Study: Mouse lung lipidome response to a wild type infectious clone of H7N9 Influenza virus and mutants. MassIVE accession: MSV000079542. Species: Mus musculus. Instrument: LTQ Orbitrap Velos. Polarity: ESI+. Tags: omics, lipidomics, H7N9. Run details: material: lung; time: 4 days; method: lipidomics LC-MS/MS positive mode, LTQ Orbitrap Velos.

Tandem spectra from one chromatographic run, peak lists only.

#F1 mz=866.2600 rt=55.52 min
ion at 281.0981, 119
ion at 355.1720, 476
ion at 356.0788, 284
ion at 357.1662, 427
ion at 371.2099, 133
ion at 373.0740, 91
ion at 429.2026, 98
ion at 430.2108, 88
ion at 431.1323, 118
ion at 445.2092, 95
ion at 447.1748, 123
ion at 503.2102, 112
ion at 504.1801, 82
ion at 505.1425, 182
ion at 579.1766, 124
ion at 816.6044, 186
ion at 817.2649, 999
ion at 831.2921, 290

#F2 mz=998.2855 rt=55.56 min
ion at 281.0745, 75
ion at 282.1120, 36
ion at 341.1077, 84
ion at 342.0498, 68
ion at 355.1487, 155
ion at 356.0644, 69
ion at 371.1855, 146
ion at 372.1810, 59
ion at 429.1010, 184
ion at 430.1293, 203
ion at 445.3226, 69
ion at 446.1038, 71
ion at 503.1320, 165
ion at 504.1319, 251
ion at 519.3884, 70
ion at 948.0837, 46
ion at 962.8119, 75
ion at 964.2083, 999

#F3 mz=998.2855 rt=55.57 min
ion at 249.0167, 23
ion at 266.9741, 40
ion at 281.0473, 223
ion at 340.9769, 96
ion at 355.0277, 292
ion at 371.1275, 141
ion at 429.0935, 442
ion at 445.1049, 117
ion at 502.2813, 23
ion at 503.1211, 477
ion at 519.2183, 52
ion at 577.1764, 24
ion at 651.0990, 24
ion at 725.3683, 48
ion at 741.2216, 37
ion at 947.1976, 31
ion at 962.0414, 99
ion at 963.2234, 999

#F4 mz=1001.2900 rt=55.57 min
ion at 281.1068, 51
ion at 282.0613, 44
ion at 283.1260, 72
ion at 342.0474, 62
ion at 342.9967, 42
ion at 355.0711, 64
ion at 356.1324, 87
ion at 357.0333, 95
ion at 429.1764, 178
ion at 430.1961, 105
ion at 431.1926, 104
ion at 432.1694, 75
ion at 445.1401, 44
ion at 503.1669, 75
ion at 504.1415, 134
ion at 505.2681, 91
ion at 506.1897, 94
ion at 966.1609, 999

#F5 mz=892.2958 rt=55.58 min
ion at 250.9001, 25
ion at 266.9957, 106
ion at 281.0250, 156
ion at 340.9753, 115
ion at 355.0461, 999
ion at 371.0774, 235
ion at 415.0591, 21
ion at 429.0999, 284
ion at 445.1078, 276
ion at 503.1945, 280
ion at 519.1627, 28
ion at 577.1769, 89
ion at 593.1171, 56
ion at 814.0162, 38
ion at 815.1793, 496
ion at 829.2101, 188
ion at 833.6587, 22

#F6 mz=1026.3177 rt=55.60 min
ion at 249.1179, 136
ion at 267.0564, 241
ion at 281.0711, 550
ion at 282.0612, 292
ion at 341.0081, 506
ion at 341.9802, 356
ion at 355.1232, 661
ion at 356.1160, 320
ion at 371.1263, 357
ion at 372.0514, 330
ion at 429.0922, 999
ion at 430.1078, 872
ion at 445.2629, 227
ion at 446.1530, 255
ion at 503.1870, 744
ion at 504.1079, 914
ion at 963.2922, 263
ion at 964.3665, 722

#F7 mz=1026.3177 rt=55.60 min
ion at 249.1470, 28
ion at 267.0718, 103
ion at 281.0349, 440
ion at 325.0498, 44
ion at 341.1219, 219
ion at 355.0689, 591
ion at 371.1693, 210
ion at 389.1979, 32
ion at 415.0704, 38
ion at 429.1229, 999
ion at 445.2116, 201
ion at 463.1358, 27
ion at 503.1958, 638
ion at 519.1709, 73
ion at 651.0813, 60
ion at 724.2346, 37
ion at 962.1774, 61
ion at 963.2990, 556

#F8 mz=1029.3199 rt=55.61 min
ion at 281.1338, 205
ion at 282.1310, 335
ion at 343.0931, 424
ion at 355.1624, 532
ion at 356.2194, 236
ion at 357.3139, 419
ion at 372.2002, 960
ion at 429.2450, 598
ion at 430.0956, 545
ion at 431.1628, 737
ion at 432.1697, 226
ion at 503.1329, 246
ion at 504.1310, 631
ion at 505.1132, 753
ion at 506.2520, 439
ion at 728.2800, 226
ion at 965.1812, 285
ion at 966.3063, 999

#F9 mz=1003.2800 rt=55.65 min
ion at 267.0706, 80
ion at 282.1473, 105
ion at 283.2977, 97
ion at 343.0695, 180
ion at 355.2193, 104
ion at 356.1616, 86
ion at 357.1318, 118
ion at 372.1898, 101
ion at 373.6918, 88
ion at 431.2646, 192
ion at 432.2209, 110
ion at 445.3618, 95
ion at 447.1274, 122
ion at 505.1315, 152
ion at 506.2578, 171
ion at 507.1765, 91
ion at 966.4963, 94
ion at 968.1906, 999

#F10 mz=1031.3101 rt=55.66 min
ion at 267.1490, 287
ion at 268.9809, 614
ion at 281.0725, 854
ion at 282.1090, 275
ion at 341.0806, 277
ion at 343.1008, 441
ion at 356.0466, 316
ion at 357.1712, 729
ion at 358.1737, 591
ion at 372.1714, 279
ion at 373.0339, 732
ion at 374.1777, 334
ion at 430.1802, 755
ion at 431.1003, 392
ion at 432.9234, 999
ion at 448.2203, 534
ion at 506.1198, 430
ion at 968.2382, 925

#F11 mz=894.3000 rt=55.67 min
ion at 281.0370, 126
ion at 282.0334, 125
ion at 341.0425, 119
ion at 355.1055, 999
ion at 356.1029, 436
ion at 357.1713, 758
ion at 371.0604, 253
ion at 373.0652, 138
ion at 429.1546, 220
ion at 430.2234, 134
ion at 445.2991, 185
ion at 446.2498, 152
ion at 447.1752, 249
ion at 505.1795, 277
ion at 816.3495, 198
ion at 817.2725, 909
ion at 831.3502, 410
ion at 876.5258, 115

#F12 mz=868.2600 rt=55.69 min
ion at 355.0563, 180
ion at 356.1661, 173
ion at 357.1139, 393
ion at 358.0279, 152
ion at 359.1396, 132
ion at 373.1895, 92
ion at 430.0947, 83
ion at 431.1452, 82
ion at 447.1782, 110
ion at 449.1732, 68
ion at 505.1690, 129
ion at 507.1697, 126
ion at 579.2568, 106
ion at 683.8008, 66
ion at 818.0327, 98
ion at 819.1947, 999
ion at 832.4084, 66
ion at 833.2693, 326

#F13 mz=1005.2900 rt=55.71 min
ion at 970.3153, 15
ion at 1005.2997, 999

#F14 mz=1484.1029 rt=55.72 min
ion at 722.8726, 60
ion at 734.5546, 611
ion at 735.6595, 481
ion at 736.5642, 110
ion at 738.5173, 86
ion at 748.7482, 446
ion at 749.7376, 784
ion at 750.5920, 999
ion at 751.5212, 156
ion at 752.5339, 48
ion at 762.7181, 81
ion at 764.7350, 40
ion at 833.7330, 108
ion at 932.8724, 123
ion at 933.7397, 81
ion at 1043.8291, 39
ion at 1169.0800, 110
ion at 1266.0811, 66

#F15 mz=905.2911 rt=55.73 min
ion at 294.0381, 233
ion at 355.1818, 293
ion at 402.0189, 247
ion at 478.5803, 255
ion at 566.4065, 513
ion at 635.5778, 639
ion at 638.2058, 870
ion at 697.6783, 405
ion at 704.7350, 294
ion at 721.7281, 315
ion at 734.7332, 438
ion at 800.7854, 400
ion at 842.4030, 473
ion at 845.5873, 940
ion at 860.6254, 999
ion at 870.1016, 400
ion at 886.7485, 892
ion at 887.7896, 730

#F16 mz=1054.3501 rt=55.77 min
ion at 281.1125, 461
ion at 355.2153, 478
ion at 446.2583, 220
ion at 503.0304, 314
ion at 659.5295, 314
ion at 707.5597, 499
ion at 751.8173, 306
ion at 772.7067, 546
ion at 799.2169, 412
ion at 856.7100, 296
ion at 869.6385, 438
ion at 964.4379, 299
ion at 981.2034, 290
ion at 994.2075, 568
ion at 997.1997, 440
ion at 1011.8730, 294
ion at 1018.8871, 494
ion at 1037.9475, 999

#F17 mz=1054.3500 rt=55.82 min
ion at 295.0816, 232
ion at 355.1121, 628
ion at 396.0256, 225
ion at 488.3651, 185
ion at 754.7571, 239
ion at 756.6482, 210
ion at 782.5160, 175
ion at 867.6733, 199
ion at 924.8971, 290
ion at 955.8193, 303
ion at 959.4082, 394
ion at 975.4835, 317
ion at 992.9061, 445
ion at 995.5081, 318
ion at 1005.5781, 354
ion at 1009.9113, 345
ion at 1010.5996, 307
ion at 1036.2036, 999

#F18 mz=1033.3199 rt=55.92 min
ion at 281.0505, 311
ion at 283.1291, 348
ion at 355.1198, 259
ion at 357.0838, 300
ion at 358.0516, 302
ion at 359.0502, 383
ion at 374.1875, 387
ion at 431.1259, 566
ion at 431.9981, 450
ion at 433.1115, 388
ion at 434.1871, 335
ion at 506.0912, 347
ion at 507.1259, 484
ion at 509.1205, 221
ion at 969.4412, 239
ion at 970.3295, 999
ion at 1014.5996, 262
ion at 1015.9723, 213

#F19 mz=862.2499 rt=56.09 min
ion at 183.9912, 999
ion at 185.1058, 100
ion at 266.9881, 189
ion at 281.0585, 126
ion at 341.0485, 336
ion at 355.0573, 484
ion at 371.0898, 666
ion at 429.1397, 558
ion at 445.1242, 705
ion at 447.1584, 104
ion at 503.2376, 82
ion at 519.1234, 150
ion at 655.5988, 107
ion at 677.6057, 117
ion at 760.5708, 80
ion at 803.6290, 108
ion at 843.6240, 85
ion at 844.5165, 166

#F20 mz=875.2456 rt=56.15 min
ion at 184.0668, 673
ion at 292.1798, 858
ion at 506.2016, 306
ion at 623.6333, 321
ion at 637.7152, 215
ion at 689.7594, 300
ion at 691.6033, 377
ion at 692.6564, 247
ion at 731.5342, 243
ion at 744.5333, 246
ion at 795.9835, 426
ion at 811.9868, 215
ion at 814.6086, 884
ion at 815.5856, 999
ion at 816.5647, 958
ion at 829.8650, 220
ion at 856.7285, 819
ion at 857.8226, 767

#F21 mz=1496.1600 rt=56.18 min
ion at 734.6989, 531
ion at 735.6575, 897
ion at 736.6594, 485
ion at 748.6792, 81
ion at 749.7097, 138
ion at 750.6819, 67
ion at 760.6624, 555
ion at 761.6697, 999
ion at 762.6636, 558
ion at 774.7209, 67
ion at 775.7031, 178
ion at 776.7051, 86
ion at 918.7380, 50
ion at 919.8118, 35
ion at 943.8088, 32
ion at 944.7556, 54
ion at 945.7090, 31
ion at 1437.3120, 113

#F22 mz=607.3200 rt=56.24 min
ion at 222.9712, 211
ion at 241.0130, 315
ion at 242.0216, 184
ion at 272.1834, 281
ion at 273.2101, 175
ion at 279.0908, 797
ion at 280.0816, 831
ion at 281.0958, 279
ion at 297.0795, 307
ion at 298.0959, 299
ion at 335.1603, 412
ion at 336.1588, 683
ion at 337.1442, 452
ion at 354.1918, 192
ion at 494.2366, 590
ion at 495.1990, 461
ion at 550.2971, 698
ion at 551.2921, 999

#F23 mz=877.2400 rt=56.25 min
ion at 300.0256, 638
ion at 301.1025, 258
ion at 476.5373, 262
ion at 478.4079, 999
ion at 479.3341, 249
ion at 504.5395, 785
ion at 505.4623, 381
ion at 560.3323, 298
ion at 663.0726, 215
ion at 760.7950, 194
ion at 813.9629, 294
ion at 816.6644, 539
ion at 817.5691, 569
ion at 818.7235, 191
ion at 819.8434, 313
ion at 858.7585, 561
ion at 859.6810, 601
ion at 860.5720, 196

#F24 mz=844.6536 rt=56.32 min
ion at 183.9420, 92
ion at 503.1897, 20
ion at 506.4783, 23
ion at 562.3777, 22
ion at 588.2969, 54
ion at 589.6849, 22
ion at 605.4962, 24
ion at 659.6282, 999
ion at 660.6545, 28
ion at 703.5789, 825
ion at 704.4598, 36
ion at 784.6091, 50
ion at 785.6267, 196
ion at 786.6217, 106
ion at 826.5936, 162

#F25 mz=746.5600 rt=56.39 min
ion at 184.0402, 361
ion at 184.9983, 33
ion at 577.5901, 56
ion at 603.6071, 76
ion at 604.6060, 145
ion at 605.5631, 999
ion at 606.4520, 23
ion at 703.5104, 161
ion at 728.7128, 32

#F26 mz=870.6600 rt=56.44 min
ion at 309.2473, 149
ion at 588.3572, 87
ion at 629.7529, 119
ion at 683.9808, 94
ion at 684.7770, 103
ion at 685.7592, 999
ion at 686.6581, 87
ion at 687.6805, 92
ion at 729.6926, 823
ion at 772.7913, 199
ion at 773.7666, 128
ion at 810.6758, 320
ion at 811.7194, 641
ion at 812.7749, 715
ion at 814.6332, 102
ion at 827.6376, 111
ion at 852.7332, 986
ion at 853.8718, 122

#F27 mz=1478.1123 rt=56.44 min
ion at 125.0005, 99
ion at 142.0020, 47
ion at 143.0746, 56
ion at 184.0734, 999
ion at 443.3722, 55
ion at 448.3976, 49
ion at 554.3726, 49
ion at 562.4805, 47
ion at 705.1301, 50
ion at 1024.1045, 50
ion at 1152.6783, 90
ion at 1152.9636, 58
ion at 1155.2650, 63
ion at 1156.8867, 164
ion at 1263.2529, 47
ion at 1298.5928, 107
ion at 1332.5906, 57
ion at 1382.9329, 60

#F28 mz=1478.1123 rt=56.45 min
ion at 307.9849, 66
ion at 692.5061, 84
ion at 718.7054, 778
ion at 733.6543, 57
ion at 734.6667, 732
ion at 743.6697, 64
ion at 744.6952, 999
ion at 745.4745, 121
ion at 748.5271, 202
ion at 758.7140, 104
ion at 760.5435, 256
ion at 770.6389, 86
ion at 774.7128, 116
ion at 812.5355, 80
ion at 917.9053, 54
ion at 927.7463, 82
ion at 1249.9590, 50
ion at 1419.1414, 137

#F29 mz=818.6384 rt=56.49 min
ion at 183.9760, 169
ion at 371.1662, 28
ion at 503.0911, 28
ion at 633.0253, 23
ion at 633.6505, 394
ion at 676.3109, 41
ion at 677.6876, 405
ion at 741.1653, 45
ion at 758.6296, 32
ion at 759.6305, 39
ion at 760.6326, 999
ion at 774.6835, 27
ion at 775.5804, 70
ion at 800.6531, 120

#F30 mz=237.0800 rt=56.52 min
ion at 116.9683, 795
ion at 134.9788, 100
ion at 152.9893, 27
ion at 195.0362, 999
ion at 237.0820, 104

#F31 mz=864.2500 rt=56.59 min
ion at 184.0502, 666
ion at 266.9470, 119
ion at 355.1376, 397
ion at 356.1442, 122
ion at 357.0045, 237
ion at 371.2267, 235
ion at 372.2038, 284
ion at 373.1306, 375
ion at 429.2589, 299
ion at 431.2043, 310
ion at 445.2382, 279
ion at 447.1552, 300
ion at 679.7045, 121
ion at 782.6998, 999
ion at 805.6844, 294
ion at 815.0527, 181
ion at 819.6162, 130
ion at 846.6171, 296

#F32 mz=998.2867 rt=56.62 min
ion at 281.0343, 171
ion at 324.9981, 140
ion at 341.0669, 199
ion at 355.0923, 359
ion at 371.1563, 396
ion at 429.1518, 268
ion at 445.0998, 148
ion at 503.1834, 823
ion at 519.2029, 215
ion at 747.4761, 158
ion at 748.6509, 162
ion at 906.5795, 183
ion at 954.7457, 138
ion at 962.3411, 355
ion at 963.2216, 999
ion at 980.0103, 756
ion at 980.9132, 216
ion at 989.3807, 145

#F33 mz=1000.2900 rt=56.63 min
ion at 267.0646, 104
ion at 281.1375, 238
ion at 341.1721, 77
ion at 355.0568, 97
ion at 356.2274, 111
ion at 431.1783, 186
ion at 447.1576, 114
ion at 503.2816, 182
ion at 505.2326, 244
ion at 647.6165, 117
ion at 760.4927, 140
ion at 771.7249, 89
ion at 816.8258, 100
ion at 888.0195, 93
ion at 948.9250, 96
ion at 964.2108, 177
ion at 965.3108, 999
ion at 982.8292, 155

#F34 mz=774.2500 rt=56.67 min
ion at 120.9664, 184
ion at 145.9981, 62
ion at 146.9821, 130
ion at 164.0085, 445
ion at 184.0735, 999
ion at 185.0771, 44
ion at 198.0890, 37
ion at 279.2687, 96
ion at 385.2747, 115
ion at 386.2441, 39
ion at 390.2773, 35
ion at 491.2541, 164
ion at 611.5402, 110
ion at 633.5228, 323
ion at 649.5163, 181
ion at 650.5201, 115
ion at 730.4844, 35
ion at 731.4992, 715

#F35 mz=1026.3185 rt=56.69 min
ion at 267.0820, 195
ion at 281.0475, 292
ion at 325.1275, 110
ion at 341.0269, 247
ion at 355.1489, 560
ion at 371.1722, 385
ion at 429.1764, 966
ion at 445.2398, 385
ion at 503.1597, 999
ion at 551.6356, 92
ion at 586.4656, 80
ion at 721.6250, 97
ion at 787.4008, 110
ion at 963.2283, 601
ion at 966.8027, 121
ion at 970.7952, 248
ion at 1007.9165, 210
ion at 1008.8982, 148

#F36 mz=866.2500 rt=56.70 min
ion at 267.0626, 154
ion at 281.0927, 134
ion at 357.0767, 198
ion at 357.9061, 133
ion at 373.1365, 326
ion at 374.1743, 122
ion at 431.1122, 202
ion at 447.1677, 163
ion at 449.3654, 144
ion at 681.6448, 999
ion at 783.7689, 304
ion at 784.7405, 264
ion at 803.0609, 126
ion at 806.6476, 133
ion at 807.6039, 126
ion at 817.1334, 292
ion at 848.3643, 331
ion at 849.7432, 181

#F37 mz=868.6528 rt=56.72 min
ion at 184.1318, 59
ion at 584.2532, 34
ion at 585.1782, 28
ion at 590.2445, 25
ion at 627.7859, 25
ion at 683.5807, 999
ion at 685.6162, 24
ion at 744.6008, 44
ion at 770.1610, 27
ion at 775.6248, 32
ion at 783.7227, 127
ion at 808.6577, 84
ion at 809.6835, 82
ion at 810.6841, 780
ion at 832.5526, 48
ion at 847.7932, 33
ion at 850.6017, 347
ion at 851.7703, 54

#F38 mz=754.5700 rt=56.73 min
ion at 95.0859, 55
ion at 135.1168, 31
ion at 146.9819, 337
ion at 184.0733, 122
ion at 264.2681, 44
ion at 266.2854, 71
ion at 267.2871, 108
ion at 364.2621, 174
ion at 365.2641, 182
ion at 366.2684, 75
ion at 389.3054, 464
ion at 390.3090, 999
ion at 391.3121, 798
ion at 549.4855, 143
ion at 571.4680, 417
ion at 695.4485, 184
ion at 695.5533, 59
ion at 736.5488, 48

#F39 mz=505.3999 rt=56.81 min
ion at 91.9972, 448
ion at 95.0860, 515
ion at 109.1007, 571
ion at 114.1090, 406
ion at 117.0520, 457
ion at 125.1439, 536
ion at 149.0470, 800
ion at 161.7960, 500
ion at 169.9796, 418
ion at 346.9613, 440
ion at 430.3670, 450
ion at 447.2831, 999

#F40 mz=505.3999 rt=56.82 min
ion at 281.1688, 135
ion at 283.1145, 393
ion at 403.4065, 127
ion at 415.1066, 100
ion at 416.1292, 115
ion at 417.2529, 253
ion at 442.4079, 161
ion at 445.3947, 217
ion at 446.3815, 158
ion at 447.3905, 498
ion at 449.2632, 178
ion at 459.3719, 118
ion at 460.4456, 486
ion at 469.4876, 180
ion at 487.4775, 999
ion at 488.6713, 710
ion at 489.6772, 111
ion at 497.0683, 103

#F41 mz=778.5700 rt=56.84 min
ion at 184.0331, 95
ion at 385.3167, 175
ion at 386.3065, 323
ion at 387.3271, 241
ion at 388.2838, 32
ion at 389.3834, 268
ion at 390.3300, 704
ion at 391.3504, 43
ion at 392.3477, 699
ion at 393.3322, 999
ion at 394.3093, 489
ion at 637.6699, 209
ion at 734.6309, 46
ion at 735.6824, 23
ion at 759.7156, 131
ion at 760.6481, 548

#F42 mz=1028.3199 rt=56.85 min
ion at 283.1398, 220
ion at 341.1331, 388
ion at 355.1818, 442
ion at 356.1749, 487
ion at 357.2116, 391
ion at 372.1940, 295
ion at 429.1615, 682
ion at 430.1965, 485
ion at 431.1500, 487
ion at 503.4289, 368
ion at 504.2479, 486
ion at 505.2061, 585
ion at 808.5907, 309
ion at 833.0757, 228
ion at 949.2719, 293
ion at 965.1349, 999
ion at 1009.8966, 617
ion at 1010.9521, 979

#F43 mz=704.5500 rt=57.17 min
ion at 184.0133, 98
ion at 314.2554, 40
ion at 339.2953, 175
ion at 340.2983, 290
ion at 341.3029, 198
ion at 364.2854, 702
ion at 365.2774, 999
ion at 366.2709, 631
ion at 390.2603, 103
ion at 391.2773, 177
ion at 392.2934, 125
ion at 563.6712, 22
ion at 685.9295, 24
ion at 686.6159, 424

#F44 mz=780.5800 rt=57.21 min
ion at 184.0193, 40
ion at 389.3487, 167
ion at 390.3286, 830
ion at 391.3112, 999
ion at 392.2921, 415
ion at 393.3576, 50
ion at 394.2922, 55
ion at 395.3251, 30
ion at 597.4986, 25
ion at 638.7197, 27
ion at 639.6408, 283
ion at 720.5662, 23
ion at 721.5548, 162
ion at 761.6489, 61
ion at 762.6694, 270

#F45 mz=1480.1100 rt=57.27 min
ion at 90.8693, 66
ion at 102.9810, 57
ion at 103.0218, 58
ion at 125.0004, 83
ion at 184.0733, 999
ion at 185.0769, 106
ion at 315.1857, 59
ion at 315.8733, 70
ion at 408.7711, 60
ion at 455.4813, 62
ion at 654.8245, 61
ion at 778.2769, 59
ion at 873.7420, 64
ion at 1065.8340, 66
ion at 1185.2135, 80
ion at 1271.0898, 70
ion at 1281.0442, 59
ion at 1297.1967, 241

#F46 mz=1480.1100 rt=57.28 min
ion at 573.6384, 207
ion at 718.6594, 330
ion at 719.7329, 400
ion at 720.6140, 264
ion at 732.6566, 361
ion at 734.6814, 352
ion at 735.8391, 150
ion at 746.6663, 523
ion at 748.6951, 385
ion at 749.8322, 211
ion at 756.6646, 382
ion at 760.6364, 999
ion at 761.7935, 547
ion at 762.5702, 557
ion at 775.7900, 176
ion at 917.8876, 320
ion at 1421.2943, 212
ion at 1462.2285, 149

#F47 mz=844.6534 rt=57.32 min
ion at 184.0656, 48
ion at 605.6765, 22
ion at 658.7006, 20
ion at 659.6638, 999
ion at 660.7518, 52
ion at 682.7004, 144
ion at 703.6898, 166
ion at 704.4802, 22
ion at 780.5073, 22
ion at 784.6437, 56
ion at 785.5040, 62
ion at 786.6752, 305
ion at 787.5049, 27
ion at 800.8130, 24
ion at 801.6871, 53
ion at 808.6155, 22
ion at 826.0420, 45
ion at 826.8048, 216

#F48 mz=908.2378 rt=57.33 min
ion at 104.1071, 43
ion at 149.0451, 115
ion at 167.0553, 26
ion at 184.0730, 35
ion at 223.0640, 137
ion at 225.0432, 80
ion at 266.9993, 52
ion at 281.0515, 236
ion at 285.0098, 393
ion at 299.0618, 330
ion at 305.9813, 224
ion at 341.0183, 264
ion at 355.0701, 999
ion at 359.0289, 439
ion at 371.1030, 34
ion at 415.0354, 43
ion at 429.0898, 85
ion at 502.3278, 28

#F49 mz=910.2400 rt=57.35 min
ion at 149.0449, 215
ion at 223.0644, 192
ion at 225.0434, 148
ion at 281.0522, 201
ion at 282.0503, 153
ion at 283.0197, 377
ion at 285.0096, 533
ion at 299.0628, 284
ion at 300.0617, 136
ion at 301.0589, 136
ion at 305.9811, 264
ion at 341.0171, 297
ion at 355.0701, 999
ion at 356.0704, 496
ion at 357.0678, 623
ion at 359.0289, 461
ion at 360.0299, 146
ion at 361.0271, 246

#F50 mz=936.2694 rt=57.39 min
ion at 281.0714, 426
ion at 341.1021, 353
ion at 355.1626, 509
ion at 371.2322, 487
ion at 429.1924, 402
ion at 445.1001, 999
ion at 519.2695, 387
ion at 639.3588, 157
ion at 728.2886, 167
ion at 729.2328, 292
ion at 767.9594, 179
ion at 771.3503, 166
ion at 814.7089, 169
ion at 875.0464, 227
ion at 876.6641, 172
ion at 877.6868, 286
ion at 890.8739, 168
ion at 918.2764, 951

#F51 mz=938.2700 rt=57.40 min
ion at 371.3389, 281
ion at 372.1418, 251
ion at 373.1170, 319
ion at 431.1594, 362
ion at 445.0352, 230
ion at 447.2653, 186
ion at 466.3474, 220
ion at 489.5447, 174
ion at 675.5406, 165
ion at 677.7131, 182
ion at 678.7111, 357
ion at 732.7446, 360
ion at 743.5387, 351
ion at 851.5222, 246
ion at 875.2352, 169
ion at 877.9364, 319
ion at 902.7439, 179
ion at 920.5796, 999

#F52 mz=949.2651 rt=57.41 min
ion at 342.3220, 194
ion at 432.2678, 155
ion at 445.3286, 249
ion at 491.1184, 161
ion at 630.9500, 134
ion at 680.6216, 144
ion at 700.9941, 133
ion at 706.7053, 165
ion at 708.6937, 227
ion at 743.7378, 269
ion at 785.2987, 224
ion at 810.2949, 379
ion at 838.7958, 171
ion at 862.6516, 155
ion at 904.7252, 245
ion at 908.9797, 171
ion at 932.8057, 999
ion at 934.2947, 218

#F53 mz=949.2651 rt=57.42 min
ion at 244.2182, 198
ion at 354.0137, 204
ion at 503.3165, 232
ion at 506.5320, 213
ion at 620.3900, 223
ion at 791.6121, 207
ion at 802.8488, 260
ion at 809.7355, 229
ion at 821.7783, 187
ion at 868.0161, 258
ion at 874.8630, 288
ion at 886.5983, 246
ion at 889.7670, 193
ion at 904.6671, 175
ion at 906.4457, 255
ion at 917.4696, 183
ion at 931.0972, 666
ion at 931.9031, 999

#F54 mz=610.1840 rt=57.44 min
ion at 149.0451, 170
ion at 167.0556, 40
ion at 221.0846, 279
ion at 225.0431, 25
ion at 239.0952, 139
ion at 266.9993, 46
ion at 281.0516, 147
ion at 285.0101, 300
ion at 299.0622, 198
ion at 344.9769, 52
ion at 355.0703, 999
ion at 400.9854, 120
ion at 415.0373, 96
ion at 418.9961, 71

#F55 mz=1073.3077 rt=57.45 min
ion at 267.0578, 61
ion at 281.1450, 134
ion at 341.1577, 61
ion at 355.1641, 223
ion at 356.1246, 87
ion at 357.1728, 124
ion at 371.1330, 147
ion at 372.2068, 101
ion at 429.1955, 142
ion at 430.1472, 69
ion at 431.1921, 94
ion at 445.1507, 82
ion at 503.1904, 96
ion at 504.2047, 65
ion at 505.0908, 174
ion at 1023.4755, 68
ion at 1038.3389, 180
ion at 1039.2971, 999

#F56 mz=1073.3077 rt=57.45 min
ion at 267.0095, 45
ion at 280.9879, 141
ion at 341.0414, 80
ion at 342.0115, 40
ion at 355.1365, 339
ion at 356.1859, 162
ion at 371.1561, 70
ion at 372.1733, 77
ion at 429.1559, 168
ion at 430.1127, 126
ion at 445.1590, 89
ion at 503.1568, 120
ion at 504.2040, 129
ion at 577.3218, 34
ion at 578.2488, 40
ion at 1021.2183, 35
ion at 1036.6936, 61
ion at 1038.1827, 999

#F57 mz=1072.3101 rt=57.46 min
ion at 266.9261, 71
ion at 281.0053, 166
ion at 324.9900, 37
ion at 340.9545, 97
ion at 355.0725, 558
ion at 371.0795, 153
ion at 415.1171, 24
ion at 429.0332, 408
ion at 445.1163, 149
ion at 503.0893, 338
ion at 519.1425, 44
ion at 577.1268, 107
ion at 799.1572, 27
ion at 815.2817, 24
ion at 1021.2787, 48
ion at 1035.1167, 26
ion at 1036.5736, 218
ion at 1037.2649, 999

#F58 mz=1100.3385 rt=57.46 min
ion at 266.9854, 203
ion at 281.0346, 457
ion at 281.9669, 123
ion at 295.3569, 117
ion at 341.0204, 339
ion at 342.1201, 291
ion at 355.0452, 999
ion at 356.1552, 500
ion at 371.1423, 144
ion at 372.1208, 212
ion at 429.0983, 958
ion at 430.1534, 464
ion at 445.1463, 492
ion at 446.1929, 352
ion at 503.2312, 520
ion at 504.1522, 479
ion at 578.1928, 132
ion at 1038.3212, 536

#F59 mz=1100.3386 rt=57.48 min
ion at 249.1343, 45
ion at 251.0237, 53
ion at 266.9786, 170
ion at 281.1057, 336
ion at 325.0722, 62
ion at 341.1586, 271
ion at 355.0707, 999
ion at 355.7504, 38
ion at 371.1293, 338
ion at 415.0665, 42
ion at 429.1485, 705
ion at 430.1074, 34
ion at 445.1869, 236
ion at 503.1797, 581
ion at 519.2948, 48
ion at 577.0880, 124
ion at 741.3497, 34
ion at 1037.3245, 470

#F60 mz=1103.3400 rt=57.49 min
ion at 267.0237, 343
ion at 281.1200, 444
ion at 283.0390, 163
ion at 341.0632, 274
ion at 355.0758, 899
ion at 356.1229, 999
ion at 357.1098, 208
ion at 371.1368, 386
ion at 373.1602, 328
ion at 429.1649, 280
ion at 430.1808, 328
ion at 431.2124, 346
ion at 445.2020, 232
ion at 446.1724, 252
ion at 504.2627, 384
ion at 505.2600, 488
ion at 578.1619, 185
ion at 1040.2526, 592
